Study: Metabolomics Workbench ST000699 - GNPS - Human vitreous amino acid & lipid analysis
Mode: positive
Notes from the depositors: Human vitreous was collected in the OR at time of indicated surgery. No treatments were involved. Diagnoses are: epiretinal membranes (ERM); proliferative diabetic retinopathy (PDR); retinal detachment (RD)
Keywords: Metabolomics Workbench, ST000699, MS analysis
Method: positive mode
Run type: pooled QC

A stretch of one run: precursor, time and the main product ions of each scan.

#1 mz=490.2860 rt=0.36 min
| m/z | rel. int. |
|---|---|
| 490.2857 | 100 |
| 473.2596 | 40 |
| 329.2576 | 19 |
| 328.2576 | 16 |
| 327.2551 | 7 |
| 133.0856 | 6 |
| 371.2431 | 6 |
| 103.0378 | 5 |
| 268.9988 | 5 |
| 256.8159 | 4 |
| 323.1722 | 4 |
| 235.1162 | 4 |
| 300.2403 | 4 |
| 177.1116 | 3 |

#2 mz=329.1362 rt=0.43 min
| m/z | rel. int. |
|---|---|
| 329.1373 | 100 |
| 285.0098 | 9 |
| 242.9643 | 9 |
| 121.0044 | 6 |
| 247.0041 | 3 |
| 104.9548 | 3 |
| 247.1243 | 3 |
| 312.1900 | 2 |
| 247.0716 | 2 |
| 209.1181 | 2 |
| 78.9549 | 2 |
| 262.9768 | 2 |
| 164.9954 | 2 |
| 312.1491 | 2 |

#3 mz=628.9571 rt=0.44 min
| m/z | rel. int. |
|---|---|
| 464.9409 | 100 |
| 300.9499 | 66 |
| 628.9477 | 61 |
| 448.9754 | 50 |
| 284.9708 | 32 |
| 202.9651 | 32 |
| 136.9367 | 31 |
| 546.9540 | 26 |
| 530.9847 | 18 |
| 160.9033 | 13 |
| 382.9472 | 10 |
| 218.9431 | 9 |
| 530.8123 | 6 |
| 531.0270 | 6 |

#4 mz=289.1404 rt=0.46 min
| m/z | rel. int. |
|---|---|
| 289.1412 | 100 |
| 144.9317 | 9 |
| 125.0933 | 3 |
| 226.9365 | 3 |
| 173.0968 | 2 |
| 113.0643 | 1 |
| 78.9571 | 1 |
| 272.1417 | 1 |
| 191.0946 | 1 |

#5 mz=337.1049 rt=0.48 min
| m/z | rel. int. |
|---|---|
| 337.1075 | 100 |
| 59.0621 | 4 |
| 279.0899 | 3 |
| 255.0985 | 3 |
| 254.9204 | 3 |
| 186.9915 | 2 |
| 160.9035 | 2 |
| 128.9513 | 1 |
| 98.9767 | 1 |

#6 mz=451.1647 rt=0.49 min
| m/z | rel. int. |
|---|---|
| 451.1628 | 100 |
| 331.1313 | 29 |
| 395.1045 | 25 |
| 387.1925 | 15 |
| 175.0136 | 12 |
| 433.1518 | 12 |
| 377.0880 | 11 |
| 434.2140 | 10 |
| 390.9628 | 10 |
| 321.0186 | 6 |
| 393.1954 | 6 |
| 391.1969 | 5 |
| 389.0699 | 5 |
| 275.0610 | 5 |

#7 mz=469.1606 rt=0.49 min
| m/z | rel. int. |
|---|---|
| 452.1691 | 100 |
| 469.1663 | 93 |
| 396.1071 | 78 |
| 434.1580 | 52 |
| 410.1607 | 48 |
| 409.1652 | 31 |
| 388.1996 | 30 |
| 332.1367 | 27 |
| 395.1021 | 23 |
| 452.2057 | 12 |
| 321.0211 | 10 |
| 304.9230 | 10 |
| 452.1397 | 6 |
| 409.0550 | 6 |

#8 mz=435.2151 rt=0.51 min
| m/z | rel. int. |
|---|---|
| 183.0429 | 100 |
| 415.2132 | 97 |
| 321.1447 | 73 |
| 229.0023 | 68 |
| 418.2191 | 66 |
| 263.1449 | 46 |
| 397.2043 | 45 |
| 379.1150 | 41 |
| 275.1425 | 31 |
| 165.0260 | 27 |
| 297.1091 | 26 |
| 230.1312 | 23 |
| 397.2303 | 23 |
| 337.1118 | 21 |

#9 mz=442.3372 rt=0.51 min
| m/z | rel. int. |
|---|---|
| 425.3072 | 100 |
| 442.3358 | 85 |
| 175.1323 | 18 |
| 117.0906 | 15 |
| 233.1729 | 14 |
| 59.0512 | 8 |
| 322.1318 | 3 |
| 117.1062 | 3 |
| 425.3544 | 3 |
| 407.2597 | 3 |
| 291.2161 | 2 |

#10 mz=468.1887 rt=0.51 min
| m/z | rel. int. |
|---|---|
| 451.1631 | 100 |
| 331.1305 | 21 |
| 395.1009 | 19 |
| 409.1626 | 14 |
| 377.0917 | 12 |
| 433.1530 | 9 |
| 387.1943 | 9 |
| 468.1917 | 6 |
| 231.0796 | 3 |
| 339.0399 | 3 |
| 175.0129 | 2 |
| 275.0697 | 2 |

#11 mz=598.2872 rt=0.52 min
| m/z | rel. int. |
|---|---|
| 212.1158 | 100 |
| 212.0190 | 61 |
| 404.2026 | 14 |
| 195.1221 | 9 |
| 409.1568 | 8 |
| 194.0009 | 5 |
| 425.1427 | 5 |
| 251.1227 | 4 |
| 410.1543 | 4 |
| 91.0668 | 3 |

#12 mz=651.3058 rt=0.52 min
| m/z | rel. int. |
|---|---|
| 425.1349 | 100 |
| 409.1651 | 71 |
| 219.1735 | 64 |
| 220.1803 | 41 |
| 416.2230 | 33 |
| 453.1768 | 23 |
| 119.0846 | 19 |
| 415.2176 | 18 |
| 265.1413 | 16 |
| 416.2128 | 13 |
| 265.1761 | 11 |
| 438.1917 | 9 |
| 264.1131 | 4 |

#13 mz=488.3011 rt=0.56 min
| m/z | rel. int. |
|---|---|
| 327.2524 | 100 |
| 488.2996 | 65 |
| 102.1288 | 12 |
| 74.0980 | 12 |
| 127.1134 | 11 |
| 299.2234 | 9 |
| 355.2826 | 4 |
| 119.0862 | 3 |
| 109.1007 | 3 |
| 57.0730 | 3 |
| 415.2086 | 3 |

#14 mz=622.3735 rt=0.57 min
| m/z | rel. int. |
|---|---|
| 622.3729 | 100 |
| 219.1746 | 88 |
| 387.1845 | 65 |
| 404.2032 | 32 |
| 415.2101 | 26 |
| 105.0711 | 24 |
| 267.1207 | 22 |
| 208.1301 | 17 |
| 453.1673 | 10 |
| 432.2428 | 9 |
| 432.2536 | 9 |
| 437.2081 | 8 |
| 409.1390 | 8 |
| 119.0865 | 5 |

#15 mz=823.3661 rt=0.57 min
| m/z | rel. int. |
|---|---|
| 437.1932 | 100 |
| 409.1619 | 25 |
| 823.3616 | 24 |

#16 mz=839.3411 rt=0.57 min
| m/z | rel. int. |
|---|---|
| 453.1666 | 100 |
| 425.1355 | 27 |
| 839.3394 | 11 |

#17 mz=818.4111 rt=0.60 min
| m/z | rel. int. |
|---|---|
| 415.2116 | 100 |
| 432.2383 | 49 |
| 387.1808 | 24 |
| 818.4086 | 19 |
| 404.2065 | 15 |
| 119.0864 | 11 |
| 281.1384 | 6 |
| 135.0810 | 3 |

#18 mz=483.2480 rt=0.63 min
| m/z | rel. int. |
|---|---|
| 483.2454 | 100 |
| 69.0475 | 46 |
| 415.2121 | 44 |
| 119.0846 | 18 |
| 481.7059 | 4 |
| 135.0805 | 3 |
| 281.1310 | 3 |
| 214.9898 | 3 |
| 378.9685 | 3 |
| 69.0697 | 2 |
| 107.0867 | 2 |
| 147.0698 | 1 |
| 432.1963 | 1 |
| 423.2123 | 1 |

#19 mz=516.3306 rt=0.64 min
| m/z | rel. int. |
|---|---|
| 516.3320 | 100 |
| 355.2841 | 77 |
| 102.1292 | 76 |
| 327.2526 | 51 |
| 127.1123 | 8 |
| 155.1431 | 3 |
| 57.0726 | 2 |
| 60.0834 | 2 |
| 383.3120 | 2 |

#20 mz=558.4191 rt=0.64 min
| m/z | rel. int. |
|---|---|
| 558.4194 | 100 |
| 541.3911 | 36 |
| 117.0919 | 11 |
| 233.1745 | 9 |
| 175.1335 | 9 |
| 291.2128 | 6 |
| 498.2065 | 5 |
| 59.0529 | 5 |
| 407.3026 | 2 |
| 101.0991 | 2 |
| 364.1350 | 2 |
| 349.2603 | 2 |
| 99.0836 | 2 |
| 144.1398 | 1 |

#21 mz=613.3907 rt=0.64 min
| m/z | rel. int. |
|---|---|
| 198.1276 | 100 |
| 199.1313 | 62 |
| 199.1802 | 29 |
| 91.0549 | 6 |
| 181.1011 | 4 |
| 553.1230 | 2 |
| 92.0593 | 2 |

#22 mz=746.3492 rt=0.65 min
| m/z | rel. int. |
|---|---|
| 415.2113 | 100 |
| 432.2376 | 53 |
| 119.0864 | 11 |
| 281.1382 | 5 |
| 746.3492 | 4 |
| 135.0821 | 3 |
| 397.1984 | 2 |

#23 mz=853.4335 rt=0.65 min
| m/z | rel. int. |
|---|---|
| 438.1980 | 100 |
| 437.1942 | 67 |
| 439.2011 | 64 |

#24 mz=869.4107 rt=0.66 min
| m/z | rel. int. |
|---|---|
| 455.1696 | 100 |
| 454.1719 | 62 |
| 453.1678 | 41 |

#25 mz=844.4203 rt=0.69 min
| m/z | rel. int. |
|---|---|
| 415.2127 | 100 |
| 432.2393 | 51 |
| 430.2215 | 24 |
| 413.1964 | 22 |
| 119.0852 | 11 |
| 844.4252 | 11 |
| 281.1374 | 5 |
| 279.1226 | 3 |
| 395.1850 | 3 |
| 412.2267 | 3 |
| 453.1646 | 2 |

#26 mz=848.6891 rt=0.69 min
| m/z | rel. int. |
|---|---|
| 416.2160 | 100 |
| 415.2119 | 70 |
| 417.2189 | 66 |
| 433.2421 | 48 |
| 432.2381 | 35 |
| 434.2453 | 35 |
| 119.0859 | 16 |
| 120.0888 | 6 |
| 281.1383 | 6 |
| 282.1418 | 5 |
| 135.0802 | 4 |

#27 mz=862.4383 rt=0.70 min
| m/z | rel. int. |
|---|---|
| 415.2111 | 100 |
| 432.2359 | 40 |
| 431.2028 | 26 |
| 862.4450 | 19 |
| 448.2327 | 19 |
| 297.1344 | 16 |
| 447.2586 | 11 |
| 416.2139 | 11 |
| 119.0870 | 10 |
| 413.1978 | 7 |
| 281.1385 | 6 |
| 417.2187 | 6 |
| 446.2550 | 5 |
| 279.1269 | 4 |

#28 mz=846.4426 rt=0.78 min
| m/z | rel. int. |
|---|---|
| 415.2115 | 100 |
| 432.2384 | 29 |
| 846.4415 | 10 |
| 119.0867 | 10 |
| 281.1393 | 7 |
| 135.0811 | 3 |

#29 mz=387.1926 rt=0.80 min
| m/z | rel. int. |
|---|---|
| 387.1938 | 100 |
| 331.1312 | 100 |
| 370.1853 | 56 |
| 175.0146 | 43 |
| 314.1240 | 36 |
| 313.1206 | 18 |
| 275.0678 | 10 |
| 83.0503 | 6 |
| 227.0452 | 5 |
| 231.0812 | 5 |
| 258.0619 | 3 |
| 147.1171 | 3 |
| 176.0178 | 2 |
| 71.0506 | 2 |

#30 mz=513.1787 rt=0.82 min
| m/z | rel. int. |
|---|---|
| 513.1796 | 100 |
| 453.1590 | 43 |
| 379.1073 | 10 |
| 319.0845 | 8 |
| 496.1862 | 3 |
| 471.1696 | 3 |
| 233.0487 | 3 |
| 185.0110 | 3 |
| 454.1709 | 3 |
| 496.2114 | 2 |
| 289.0787 | 2 |
| 245.0462 | 2 |
| 259.0644 | 1 |
| 229.0530 | 1 |

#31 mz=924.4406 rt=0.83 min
| m/z | rel. int. |
|---|---|
| 493.2110 | 100 |
| 510.2363 | 50 |
| 451.1650 | 26 |
| 924.4424 | 11 |
| 415.2113 | 4 |
| 395.0972 | 2 |

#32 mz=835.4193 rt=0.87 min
| m/z | rel. int. |
|---|---|
| 421.2159 | 100 |
| 437.1928 | 51 |
| 835.4102 | 44 |

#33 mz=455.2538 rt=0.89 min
| m/z | rel. int. |
|---|---|
| 455.2535 | 100 |
| 59.0635 | 34 |
| 438.3021 | 5 |
| 119.0857 | 2 |
| 337.1964 | 2 |
| 335.1935 | 1 |
| 332.9209 | 1 |
| 318.1852 | 1 |

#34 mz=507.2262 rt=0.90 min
| m/z | rel. int. |
|---|---|
| 451.1657 | 100 |
| 395.1028 | 28 |
| 331.1265 | 18 |
| 433.1524 | 12 |
| 387.1893 | 10 |
| 377.0883 | 7 |
| 111.0934 | 5 |
| 339.0471 | 4 |
| 175.0139 | 4 |
| 490.2212 | 2 |
| 298.9699 | 2 |
| 421.2123 | 2 |

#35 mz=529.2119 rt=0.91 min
| m/z | rel. int. |
|---|---|
| 473.1450 | 100 |
| 529.2083 | 33 |
| 409.1742 | 23 |

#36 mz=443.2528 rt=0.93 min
| m/z | rel. int. |
|---|---|
| 443.2541 | 100 |
| 59.0634 | 82 |
| 339.0052 | 12 |
| 119.0858 | 9 |
| 147.1180 | 5 |
| 296.9568 | 3 |
| 280.9704 | 3 |
| 322.9921 | 3 |
| 323.2407 | 3 |
| 305.1873 | 3 |
| 133.0626 | 3 |
| 172.9410 | 2 |
| 214.9531 | 2 |

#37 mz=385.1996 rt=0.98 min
| m/z | rel. int. |
|---|---|
| 133.0653 | 100 |
| 251.1278 | 44 |
| 385.2021 | 15 |
| 296.9927 | 6 |
| 280.9789 | 4 |
| 264.9579 | 4 |
| 119.0831 | 3 |
| 367.1893 | 3 |
| 235.1410 | 2 |
| 233.1155 | 2 |
| 324.9857 | 2 |
| 59.0619 | 2 |

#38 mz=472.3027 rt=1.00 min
| m/z | rel. int. |
|---|---|
| 472.2998 | 100 |
| 88.1131 | 93 |
| 133.0641 | 26 |
| 311.2225 | 20 |
| 455.3797 | 17 |
| 88.0782 | 16 |
| 303.1599 | 14 |
| 437.2181 | 13 |
| 435.8292 | 13 |
| 74.1001 | 12 |
| 119.0874 | 12 |
| 431.1438 | 10 |
| 413.2549 | 10 |
| 412.1167 | 10 |

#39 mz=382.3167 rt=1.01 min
| m/z | rel. int. |
|---|---|
| 365.2878 | 100 |
| 382.3111 | 57 |
| 232.1314 | 47 |
| 239.1484 | 42 |
| 186.1277 | 31 |
| 171.1051 | 27 |
| 323.2516 | 15 |
| 133.0671 | 14 |
| 169.1046 | 14 |
| 89.0587 | 9 |
| 261.9653 | 9 |
| 256.9752 | 9 |
| 133.0853 | 9 |
| 150.0982 | 5 |

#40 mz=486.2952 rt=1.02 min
| m/z | rel. int. |
|---|---|
| 486.2934 | 100 |
| 88.1138 | 57 |
| 469.2541 | 15 |
| 102.1300 | 10 |
| 469.2700 | 5 |
| 119.0871 | 5 |
| 413.1788 | 4 |
| 173.1315 | 4 |
| 135.0818 | 3 |
| 281.1380 | 3 |
| 325.2301 | 3 |
| 329.2166 | 2 |
| 120.0885 | 2 |
| 469.2089 | 2 |

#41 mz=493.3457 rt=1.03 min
| m/z | rel. int. |
|---|---|
| 493.3490 | 100 |
| 59.0639 | 13 |
| 476.2928 | 11 |
| 420.2365 | 10 |
| 476.2401 | 9 |
| 433.2093 | 6 |
| 308.1230 | 6 |
| 363.1818 | 6 |
| 349.2449 | 5 |
| 395.1132 | 5 |
| 327.2503 | 5 |
| 451.1651 | 5 |
| 88.1146 | 4 |
| 476.3088 | 4 |

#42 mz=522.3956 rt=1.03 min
| m/z | rel. int. |
|---|---|
| 449.1491 | 100 |
| 505.2239 | 65 |
| 393.0861 | 47 |
| 105.0713 | 13 |
| 337.0251 | 11 |
| 260.9957 | 7 |
| 265.1044 | 7 |
| 385.1618 | 5 |
| 88.1127 | 3 |
| 378.2761 | 3 |
| 119.0483 | 3 |
| 356.2897 | 2 |

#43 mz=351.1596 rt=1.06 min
| m/z | rel. int. |
|---|---|
| 277.0853 | 100 |
| 351.1550 | 41 |
| 221.0966 | 37 |
| 193.0601 | 24 |
| 128.9518 | 15 |
| 233.0539 | 12 |
| 319.2249 | 10 |
| 295.0972 | 10 |
| 259.0731 | 9 |
| 231.0773 | 9 |
| 202.0696 | 8 |
| 319.2165 | 7 |
| 306.9001 | 7 |
| 218.0766 | 6 |

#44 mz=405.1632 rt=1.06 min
| m/z | rel. int. |
|---|---|
| 133.0633 | 100 |
| 337.1854 | 85 |
| 159.1156 | 49 |
| 187.1132 | 47 |
| 157.1020 | 32 |
| 238.9105 | 13 |
| 274.9718 | 12 |
| 349.0955 | 10 |
| 293.0255 | 9 |
| 253.1442 | 9 |
| 212.9312 | 8 |
| 175.0136 | 7 |
| 169.1033 | 7 |
| 105.0678 | 7 |

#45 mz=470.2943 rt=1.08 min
| m/z | rel. int. |
|---|---|
| 470.2987 | 100 |
| 102.1295 | 56 |
| 88.1142 | 49 |
| 74.0946 | 20 |
| 151.0728 | 18 |
| 411.1130 | 17 |
| 319.1581 | 11 |
| 435.3372 | 9 |
| 133.0656 | 7 |
| 453.2406 | 5 |

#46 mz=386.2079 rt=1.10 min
| m/z | rel. int. |
|---|---|
| 313.1187 | 100 |
| 386.2058 | 36 |
| 369.1865 | 33 |
| 215.1425 | 32 |
| 219.1354 | 20 |
| 159.0805 | 19 |
| 173.1313 | 16 |
| 201.1282 | 14 |
| 157.1001 | 6 |
| 159.1147 | 6 |
| 183.1171 | 6 |
| 187.1119 | 5 |
| 57.0729 | 5 |
| 119.0855 | 4 |

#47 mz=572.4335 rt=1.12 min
| m/z | rel. int. |
|---|---|
| 572.4351 | 100 |
| 383.3146 | 33 |
| 555.4043 | 17 |
| 411.3448 | 12 |
| 415.2552 | 8 |
| 355.2832 | 7 |
| 133.0837 | 5 |
| 177.1105 | 3 |
| 265.1612 | 3 |
| 89.0600 | 3 |
| 449.1386 | 3 |
| 327.2483 | 2 |
| 511.3763 | 2 |
| 229.2140 | 2 |

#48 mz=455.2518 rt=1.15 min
| m/z | rel. int. |
|---|---|
| 59.0626 | 100 |
| 455.2513 | 67 |
| 119.0881 | 6 |

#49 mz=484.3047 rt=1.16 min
| m/z | rel. int. |
|---|---|
| 88.1136 | 100 |
| 467.3625 | 77 |
| 327.2021 | 53 |
| 467.3439 | 42 |
| 133.0900 | 32 |
| 89.0616 | 27 |
| 413.3394 | 11 |
| 88.0766 | 10 |
| 141.1652 | 6 |
| 71.0846 | 6 |
| 177.1121 | 5 |
| 102.1283 | 4 |
| 185.1856 | 4 |
| 229.2147 | 3 |

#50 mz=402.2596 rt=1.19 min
| m/z | rel. int. |
|---|---|
| 402.2561 | 100 |
| 385.2295 | 55 |
| 302.1723 | 40 |
| 119.0839 | 35 |
| 133.0646 | 25 |
| 301.1779 | 21 |
| 385.1992 | 19 |
| 135.0702 | 17 |
| 131.0695 | 17 |
| 88.1140 | 14 |
| 257.0073 | 12 |
| 89.0723 | 9 |
| 251.1258 | 8 |
| 215.9640 | 7 |

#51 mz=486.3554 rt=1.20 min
| m/z | rel. int. |
|---|---|
| 486.3539 | 100 |
| 88.1131 | 86 |
| 399.2520 | 12 |
| 299.1560 | 3 |

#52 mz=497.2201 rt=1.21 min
| m/z | rel. int. |
|---|---|
| 497.2182 | 100 |
| 337.1075 | 50 |
| 480.1923 | 13 |
| 437.1944 | 11 |
| 281.0455 | 10 |
| 281.0550 | 9 |
| 355.1368 | 8 |
| 180.9668 | 7 |
| 162.9455 | 5 |
| 256.9612 | 5 |
| 283.1713 | 3 |
| 332.9368 | 2 |
| 299.0545 | 2 |
| 100.1145 | 2 |

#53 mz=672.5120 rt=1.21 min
| m/z | rel. int. |
|---|---|
| 655.3209 | 100 |
| 274.2724 | 63 |
| 599.2482 | 31 |
| 543.1877 | 14 |
| 672.5029 | 9 |
| 655.2727 | 6 |
| 399.2529 | 4 |
| 369.1750 | 4 |

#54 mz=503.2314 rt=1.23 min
| m/z | rel. int. |
|---|---|
| 421.2324 | 100 |
| 503.2384 | 31 |
| 338.9662 | 11 |
| 420.9704 | 5 |
| 321.1394 | 5 |
| 435.1208 | 4 |
| 146.9823 | 3 |
| 342.2344 | 3 |
| 399.0119 | 3 |
| 396.9087 | 3 |
| 352.9381 | 2 |
| 442.9177 | 2 |

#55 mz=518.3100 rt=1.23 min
| m/z | rel. int. |
|---|---|
| 469.2572 | 100 |
| 357.2917 | 40 |
| 119.0847 | 40 |
| 415.2124 | 29 |
| 356.2882 | 28 |
| 518.3116 | 23 |
| 355.2845 | 20 |
| 328.2556 | 19 |
| 329.2610 | 17 |
| 327.2492 | 14 |
| 415.2265 | 13 |
| 427.2056 | 12 |
| 357.2296 | 12 |
| 133.0670 | 7 |

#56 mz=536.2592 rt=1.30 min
| m/z | rel. int. |
|---|---|
| 519.2300 | 100 |
| 449.1411 | 56 |
| 281.0515 | 46 |
| 393.0867 | 29 |
| 536.2521 | 24 |
| 433.9503 | 18 |
| 257.9673 | 17 |
| 519.1965 | 17 |
| 105.0697 | 14 |
| 415.0294 | 14 |
| 256.9646 | 14 |
| 399.1882 | 14 |
| 519.1259 | 12 |
| 337.0269 | 11 |

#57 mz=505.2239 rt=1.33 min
| m/z | rel. int. |
|---|---|
| 505.2204 | 100 |
| 59.0628 | 18 |
| 456.2528 | 13 |
| 488.2091 | 8 |
| 488.3137 | 7 |
| 432.1447 | 5 |
| 378.9591 | 4 |
| 393.1924 | 4 |
| 488.2838 | 3 |
| 470.2516 | 3 |
| 432.2415 | 3 |
| 385.2209 | 3 |
| 382.9114 | 3 |
| 356.8603 | 3 |

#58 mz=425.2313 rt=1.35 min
| m/z | rel. int. |
|---|---|
| 133.0649 | 100 |
| 291.1580 | 47 |
| 362.9293 | 26 |
| 304.9155 | 14 |
| 364.9858 | 12 |
| 99.0482 | 10 |
| 177.1250 | 8 |
| 172.9880 | 5 |
| 135.0780 | 5 |
| 83.0507 | 4 |

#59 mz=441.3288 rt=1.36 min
| m/z | rel. int. |
|---|---|
| 441.3315 | 100 |
| 340.2094 | 77 |
| 348.7231 | 50 |
| 59.0624 | 31 |
| 380.9515 | 29 |
| 133.0858 | 25 |
| 420.9578 | 20 |
| 298.9538 | 17 |
| 243.1524 | 14 |
| 89.0606 | 12 |
| 320.9779 | 11 |
| 177.1151 | 11 |
| 155.1007 | 10 |
| 432.8287 | 9 |

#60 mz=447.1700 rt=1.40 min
| m/z | rel. int. |
|---|---|
| 447.1667 | 100 |
| 391.1083 | 18 |
| 267.1645 | 10 |
| 259.0117 | 7 |
| 327.1843 | 6 |
| 161.0363 | 4 |
| 223.0523 | 4 |
| 59.0639 | 3 |
| 285.1845 | 3 |
| 147.1146 | 2 |
| 83.0506 | 2 |
| 345.2020 | 2 |
| 279.1297 | 2 |
| 335.0444 | 2 |
